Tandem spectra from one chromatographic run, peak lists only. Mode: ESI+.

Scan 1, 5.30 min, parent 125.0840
(115.960 100)
(116.969 79)
(83.056 59)

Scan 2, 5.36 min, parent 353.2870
(331.303 100)
(332.308 36)
(76.999 17)
(313.283 13)
(132.091 12)
(292.074 10)
(95.011 9)
(289.244 9)
(338.035 8)
(351.217 8)
(351.278 8)
(126.079 8)
(235.118 7)
(155.063 7)
(113.074 7)
(149.093 7)
(195.228 6)
(146.097 5)

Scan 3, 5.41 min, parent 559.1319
(559.131 100)
(358.060 5)
(374.108 5)
(499.123 5)
(172.060 4)
(271.095 4)
(459.028 4)
(262.167 4)
(176.955 4)
(337.098 3)
(516.154 3)
(264.848 3)
(210.019 3)
(269.970 3)
(539.035 3)
(542.469 3)
(236.164 3)
(247.020 3)

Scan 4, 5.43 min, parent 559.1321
(559.132 100)
(357.067 8)
(297.085 4)
(227.040 3)
(223.061 3)
(356.071 3)
(372.091 3)
(375.100 3)
(371.104 3)
(269.000 3)
(358.070 2)
(373.099 2)
(224.066 2)
(225.058 2)
(287.015 2)
(281.053 2)
(265.169 2)
(300.078 2)

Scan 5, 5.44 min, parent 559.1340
(559.132 100)
(223.065 10)
(224.070 7)
(168.055 7)
(484.960 7)
(373.087 6)
(300.068 6)
(502.254 6)
(223.005 5)
(554.152 5)
(372.097 4)
(225.054 4)
(342.237 4)
(371.113 4)
(389.156 4)
(226.215 4)
(448.111 4)
(513.850 4)

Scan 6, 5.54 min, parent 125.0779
(92.944 100)
(83.056 89)

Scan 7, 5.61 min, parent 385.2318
(175.029 100)
(343.074 100)
(197.071 93)
(316.923 93)
(339.344 90)
(338.725 86)
(383.291 86)
(217.121 79)
(325.179 79)
(338.340 79)
(274.963 72)
(367.163 72)
(346.983 65)
(306.995 59)
(184.886 55)

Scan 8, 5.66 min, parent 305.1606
(305.156 100)
(280.898 19)
(282.898 13)
(226.174 10)
(232.876 8)
(285.109 7)
(80.938 7)
(245.092 7)
(253.883 6)
(244.028 6)
(238.867 5)
(256.265 5)

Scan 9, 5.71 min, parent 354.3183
(331.301 100)
(354.320 44)
(332.307 37)
(313.292 27)
(127.089 13)
(117.071 12)
(314.294 11)
(295.284 10)
(331.131 10)
(349.317 9)
(100.058 7)
(94.031 7)
(231.034 7)
(313.323 6)
(209.070 6)
(331.349 6)
(332.229 6)
(103.057 6)

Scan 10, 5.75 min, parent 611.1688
(371.101 100)
(355.070 77)
(356.074 32)
(373.102 26)
(223.064 24)
(359.027 22)
(372.108 16)
(357.067 14)
(268.992 12)
(299.060 11)
(355.277 10)
(225.046 9)
(297.078 9)
(429.089 8)
(285.004 8)
(139.154 8)
(341.071 8)
(337.131 7)

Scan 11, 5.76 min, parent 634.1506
(634.151 100)
(372.119 17)
(362.032 14)
(229.021 11)
(287.006 11)
(373.100 10)
(117.002 10)
(447.120 10)
(239.004 9)
(299.181 9)
(357.076 9)
(233.172 8)
(614.943 8)
(571.291 8)
(378.935 7)
(601.947 7)
(153.974 7)
(225.056 7)

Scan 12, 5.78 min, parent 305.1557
(305.156 100)
(280.894 16)
(250.897 10)
(189.004 9)
(265.076 9)
(191.889 8)
(299.883 8)
(218.898 7)
(226.145 7)
(282.897 7)
(175.057 7)
(299.915 7)
(282.877 6)
(252.888 6)
(113.061 6)
(303.129 6)
(303.099 5)

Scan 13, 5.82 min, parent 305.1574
(305.159 100)
(280.898 20)
(282.890 13)
(281.902 9)
(283.197 8)
(303.216 6)
(191.860 6)
(288.880 6)
(255.894 5)
(245.883 5)
(261.889 5)
(245.980 5)
(251.894 5)
(261.038 5)
(303.147 5)
(303.309 4)
(285.994 4)
(284.059 4)

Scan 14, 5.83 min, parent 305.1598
(305.157 100)
(282.892 23)
(280.898 16)
(262.888 11)
(269.899 8)
(218.897 6)
(167.992 5)
(162.881 5)
(268.033 5)
(242.941 5)
(282.837 4)
(238.908 4)
(244.885 4)
(208.915 4)
(233.906 4)
(236.907 4)
(239.885 4)
(263.870 4)

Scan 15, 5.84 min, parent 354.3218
(331.302 100)
(313.294 45)
(354.319 31)
(332.305 29)
(314.293 12)
(95.012 10)
(295.282 10)
(125.123 9)
(149.103 7)
(349.338 7)
(315.299 6)
(80.014 6)
(76.999 6)
(313.067 6)
(117.069 6)
(299.258 6)
(103.071 5)
(296.286 5)

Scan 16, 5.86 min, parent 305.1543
(305.156 100)
(280.903 34)
(282.886 13)
(252.905 13)
(250.875 11)
(270.907 9)
(210.156 8)
(245.159 7)
(287.142 7)
(234.892 7)
(264.085 7)
(281.904 7)
(135.926 7)
(264.879 6)
(299.884 6)
(238.174 6)
(247.166 6)
(262.886 5)

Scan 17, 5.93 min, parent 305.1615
(305.157 100)
(280.902 13)
(224.947 8)
(124.081 7)
(263.889 7)
(298.915 7)
(262.894 7)
(254.912 6)
(209.879 6)
(303.154 6)
(80.942 6)
(264.890 6)
(299.913 5)
(92.967 5)
(231.107 5)
(252.898 5)
(236.891 5)
(275.119 5)

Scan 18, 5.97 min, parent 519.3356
(347.178 100)
(403.241 84)
(459.302 81)
(404.241 32)
(460.303 31)
(348.178 28)
(481.284 21)
(190.901 15)
(235.052 15)
(291.113 15)
(461.308 10)
(348.142 7)
(516.362 7)
(174.987 6)
(219.048 6)
(285.828 6)
(347.134 6)
(389.800 6)

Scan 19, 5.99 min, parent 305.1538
(305.158 100)
(282.902 13)
(280.903 9)
(220.898 6)
(298.904 6)
(236.940 5)
(252.899 5)
(262.886 4)
(303.219 4)
(228.833 4)
(254.906 4)
(191.882 4)
(300.904 4)
(283.896 3)
(281.894 3)
(80.941 3)
(113.055 3)
(220.211 3)

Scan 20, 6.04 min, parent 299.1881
(271.210 100)
(216.909 93)
(193.196 60)
(241.869 50)
(219.205 45)
(257.068 43)

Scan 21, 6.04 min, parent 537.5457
(282.280 100)
(299.305 61)
(281.296 32)
(283.282 18)
(300.309 11)
(489.807 9)
(471.801 4)

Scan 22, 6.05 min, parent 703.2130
(371.103 100)
(355.071 96)
(359.029 50)
(223.064 45)
(445.113 44)
(356.069 37)
(225.047 36)
(297.081 34)
(299.064 34)
(429.094 32)
(372.102 25)
(446.115 25)
(281.049 24)
(298.090 23)
(224.062 21)
(341.020 21)
(447.123 20)
(184.068 19)

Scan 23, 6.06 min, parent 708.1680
(708.169 100)
(357.073 18)
(431.079 13)
(223.065 12)
(358.070 11)
(299.056 8)
(374.100 8)
(448.114 7)
(362.029 7)
(447.111 7)
(355.073 7)
(371.103 7)
(373.092 7)
(359.063 6)
(300.064 6)
(225.031 5)
(449.112 5)
(356.070 5)

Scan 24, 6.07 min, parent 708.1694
(708.169 100)
(355.074 11)
(373.096 11)
(357.067 9)
(358.065 7)
(372.114 7)
(285.008 7)
(432.092 7)
(297.083 7)
(374.101 7)
(448.113 6)
(429.093 5)
(299.085 5)
(298.082 5)
(252.949 5)
(361.026 5)
(523.151 5)
(302.058 5)

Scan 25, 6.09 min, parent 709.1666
(707.172 100)
(709.169 38)
(706.201 15)
(345.078 11)
(357.113 11)
(531.214 10)
(365.141 9)
(225.059 8)
(335.069 8)
(336.052 8)
(338.108 8)
(542.219 8)
(541.257 8)
(633.284 8)
(346.962 7)
(631.494 7)
(707.107 7)
(301.066 7)

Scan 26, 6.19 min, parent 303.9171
(280.905 100)
(234.893 44)
(298.915 32)
(239.895 20)
(282.895 20)
(228.142 19)
(252.894 19)
(200.968 17)
(254.898 17)
(113.057 16)
(193.885 15)
(251.893 15)
(211.892 14)
(235.890 14)
(270.919 14)
(243.184 13)
(262.893 13)
(227.124 13)

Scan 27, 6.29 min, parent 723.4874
(663.452 100)
(664.455 60)
(685.437 27)
(607.389 20)
(495.268 19)
(439.203 14)
(551.330 12)
(686.434 10)
(665.458 10)
(608.394 9)
(496.267 8)
(664.512 7)
(190.898 4)
(664.383 4)
(337.109 4)
(553.345 4)
(661.372 4)
(531.198 4)

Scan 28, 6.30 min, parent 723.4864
(663.458 100)
(664.456 55)
(607.393 29)
(685.437 28)
(495.267 20)
(608.395 19)
(551.329 17)
(665.465 14)
(552.331 10)
(686.443 8)
(439.201 7)
(327.077 4)

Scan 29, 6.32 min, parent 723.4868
(663.454 100)
(664.457 47)
(607.391 31)
(685.437 21)
(551.328 21)
(495.268 13)
(608.388 11)
(552.333 8)
(665.461 8)
(686.440 7)

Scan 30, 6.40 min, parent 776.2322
(355.069 100)
(371.103 95)
(445.119 48)
(372.104 40)
(297.079 39)
(356.072 35)
(223.062 33)
(357.078 30)
(299.063 24)
(373.089 23)
(431.089 22)
(447.112 21)
(281.053 20)
(446.120 19)
(429.090 15)
(359.030 15)
(430.085 14)
(504.103 14)

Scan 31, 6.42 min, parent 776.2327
(371.102 100)
(355.071 48)
(445.122 45)
(372.103 38)
(297.081 33)
(446.120 28)
(356.071 27)
(223.063 27)
(299.062 26)
(373.098 26)
(429.088 23)
(359.032 15)
(447.121 14)
(776.229 13)
(300.061 12)
(503.100 11)
(519.138 11)
(285.013 11)

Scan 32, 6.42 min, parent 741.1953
(299.061 100)
(503.108 54)
(429.084 51)
(359.027 50)
(415.038 46)
(355.070 44)
(225.040 33)
(300.065 29)
(239.094 25)
(430.088 25)
(504.114 23)
(281.053 22)
(221.082 19)
(506.107 15)
(505.109 14)
(301.063 13)
(358.071 11)
(431.088 11)

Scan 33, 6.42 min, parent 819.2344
(355.068 100)
(371.101 56)
(299.061 45)
(429.090 37)
(445.122 36)
(503.105 25)
(223.065 24)
(356.074 21)
(430.085 19)
(504.122 19)
(281.048 16)
(505.105 15)
(341.028 14)
(359.030 13)
(358.070 13)
(372.111 12)
(229.046 12)
(300.091 12)

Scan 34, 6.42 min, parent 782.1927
(782.185 100)
(371.100 46)
(373.099 46)
(357.070 44)
(356.071 38)
(447.118 36)
(372.105 34)
(358.074 33)
(374.099 32)
(355.073 26)
(301.058 19)
(223.062 19)
(431.087 16)
(446.113 15)
(299.060 15)
(298.083 14)
(341.021 14)
(225.060 14)

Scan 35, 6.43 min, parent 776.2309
(371.101 100)
(445.122 48)
(355.070 43)
(372.105 31)
(223.062 26)
(429.091 25)
(299.061 17)
(359.030 17)
(297.078 16)
(503.109 15)
(373.097 13)
(446.116 12)
(447.116 11)
(356.071 10)
(357.065 9)
(776.228 9)
(415.036 8)
(300.071 8)

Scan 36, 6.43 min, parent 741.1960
(299.062 100)
(503.109 61)
(355.067 60)
(300.065 52)
(356.072 46)
(429.090 40)
(225.040 35)
(359.028 30)
(415.037 29)
(239.098 27)
(504.107 26)
(281.052 25)
(431.088 25)
(149.043 22)
(357.071 19)
(416.040 19)
(221.088 16)
(283.031 15)

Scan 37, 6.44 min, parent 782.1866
(782.191 100)
(357.069 39)
(372.101 37)
(446.126 35)
(361.021 29)
(300.060 28)
(371.105 27)
(223.063 26)
(373.099 25)
(355.066 24)
(431.087 24)
(358.070 23)
(374.108 21)
(359.028 20)
(239.090 17)
(299.061 17)
(225.039 17)
(224.061 17)

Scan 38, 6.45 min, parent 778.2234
(355.071 100)
(371.103 89)
(445.117 41)
(372.103 33)
(223.064 26)
(356.073 26)
(359.022 20)
(503.108 19)
(225.042 16)
(373.103 16)
(446.121 16)
(114.062 14)
(430.086 13)
(357.078 13)
(224.063 13)
(299.058 13)
(429.093 12)
(297.085 12)

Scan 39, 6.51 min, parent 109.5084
(99.510 100)
(90.505 38)
(97.003 37)

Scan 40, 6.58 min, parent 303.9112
(280.901 100)
(252.902 55)
(262.889 41)
(282.896 26)
(259.120 19)
(227.906 16)
(298.903 16)
(243.880 15)
(261.914 15)
(244.880 14)
(278.905 14)
(246.895 13)
(194.889 11)
(239.203 11)
(270.919 11)
(271.920 11)
(236.917 11)
(211.867 11)

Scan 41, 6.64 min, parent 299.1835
(299.183 100)
(89.056 15)
(133.086 13)
(98.069 9)
(172.011 6)
(219.881 6)
(239.149 6)
(134.086 6)
(248.887 5)
(152.047 5)
(177.111 5)
(121.097 4)

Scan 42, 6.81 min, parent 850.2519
(371.100 100)
(355.071 74)
(299.059 46)
(445.124 39)
(356.070 33)
(359.030 30)
(372.101 29)
(223.062 26)
(429.088 24)
(446.117 24)
(447.123 19)
(357.069 17)
(285.008 17)
(297.085 14)
(373.103 14)
(850.259 12)
(281.048 12)
(816.227 9)

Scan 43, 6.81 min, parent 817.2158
(355.071 100)
(356.076 34)
(239.096 22)
(299.067 22)
(359.034 14)
(266.991 14)
(149.045 13)
(357.059 13)
(240.097 12)
(489.055 12)
(300.064 10)
(419.037 10)
(345.933 9)
(345.979 9)
(504.112 9)
(299.103 8)
(460.959 8)
(637.100 8)

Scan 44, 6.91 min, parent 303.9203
(280.900 100)
(262.890 88)
(252.907 32)
(281.907 32)
(263.887 25)
(244.887 18)
(234.896 18)
(298.903 16)
(280.856 14)
(282.894 13)
(194.892 13)
(236.899 12)
(254.898 11)
(219.860 10)
(169.090 9)
(268.906 9)
(201.884 9)
(206.972 9)

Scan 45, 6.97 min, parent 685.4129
(625.382 100)
(569.312 30)
(626.387 20)
(513.258 20)
(647.364 9)
(188.906 7)
(553.130 7)
(354.770 6)
(614.878 6)
(625.490 6)
(663.954 6)
(490.596 5)
(570.335 5)
(440.167 5)
(190.901 5)
(345.066 5)
(405.035 5)
(514.254 5)

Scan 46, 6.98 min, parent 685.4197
(625.380 100)
(626.391 69)
(569.324 41)
(513.254 30)
(457.197 21)
(570.317 20)
(345.068 15)
(514.268 14)
(337.112 14)
(625.543 12)
(661.074 10)
(453.053 10)
(627.381 9)
(347.757 8)
(188.001 8)
(541.975 8)
(625.923 8)
(461.325 7)

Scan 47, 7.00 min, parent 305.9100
(280.901 100)
(252.906 44)
(282.902 39)
(234.895 36)
(264.882 25)
(236.889 19)
(281.904 18)
(254.900 16)
(300.901 15)
(262.893 14)
(220.888 14)
(263.888 14)
(301.906 13)
(298.909 11)
(270.913 10)
(209.881 10)
(244.884 9)
(304.303 9)

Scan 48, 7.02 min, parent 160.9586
(160.962 100)
(117.954 35)
(116.970 12)
(118.961 11)
(142.090 10)
(137.962 10)
(133.970 9)
(134.984 7)
(132.962 6)
(119.953 6)
(150.944 5)

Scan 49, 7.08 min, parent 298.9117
(239.149 100)
(283.188 44)
(97.103 34)
(133.081 33)
(240.875 20)
(245.075 20)
(240.139 19)
(264.155 19)
(177.089 17)
(278.903 17)
(240.173 17)
(250.955 17)
(232.872 16)
(283.687 16)
(285.174 16)
(113.054 15)
(253.181 15)
(258.934 15)

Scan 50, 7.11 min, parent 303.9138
(280.897 100)
(252.906 75)
(262.891 44)
(234.892 43)
(298.912 37)
(211.895 26)
(244.886 19)
(245.888 19)
(191.886 18)
(255.896 18)
(281.901 18)
(250.876 16)
(282.898 16)
(238.031 15)
(268.900 14)
(238.884 13)
(236.911 12)
(280.860 12)

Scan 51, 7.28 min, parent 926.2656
(355.072 100)
(371.100 94)
(445.116 74)
(299.058 71)
(429.086 63)
(356.074 50)
(446.117 47)
(372.103 41)
(341.017 40)
(431.084 28)
(357.068 25)
(285.011 23)
(373.101 23)
(359.027 22)
(223.060 21)
(297.085 18)
(430.076 18)
(447.118 18)

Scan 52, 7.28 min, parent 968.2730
(429.088 100)
(355.070 96)
(371.102 72)
(357.068 48)
(445.123 40)
(430.083 39)
(356.070 35)
(299.065 33)
(446.114 32)
(285.008 29)
(372.094 28)
(359.028 27)
(297.087 22)
(890.240 21)
(431.094 21)
(239.102 18)
(360.027 17)
(373.096 16)

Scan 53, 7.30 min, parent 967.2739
(355.068 100)
(429.088 64)
(371.102 49)
(356.069 38)
(359.033 32)
(431.083 31)
(445.122 27)
(372.103 22)
(281.051 21)
(430.083 19)
(297.083 18)
(357.066 18)
(341.015 14)
(285.007 13)
(503.109 13)
(446.126 12)
(299.059 12)
(373.100 12)

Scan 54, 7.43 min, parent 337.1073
(337.104 100)
(218.865 7)
(314.021 7)
(164.119 6)
(259.884 6)
(164.040 5)
(278.284 5)
(214.111 5)
(134.971 4)
(248.955 4)
(319.148 3)

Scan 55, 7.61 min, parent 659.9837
(659.987 100)
(290.924 18)
(563.297 18)
(622.034 17)
(208.021 13)
(553.680 13)
(210.967 12)
(322.901 11)
(337.804 11)
(352.761 11)
(492.754 11)
(324.901 11)
(502.238 11)
(570.105 11)
(584.709 11)
(480.789 10)
(419.715 10)
(473.222 10)

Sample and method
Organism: Homo sapiens
Instrument: maXis
Sample: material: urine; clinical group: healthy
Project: DrugMetabolism
Repository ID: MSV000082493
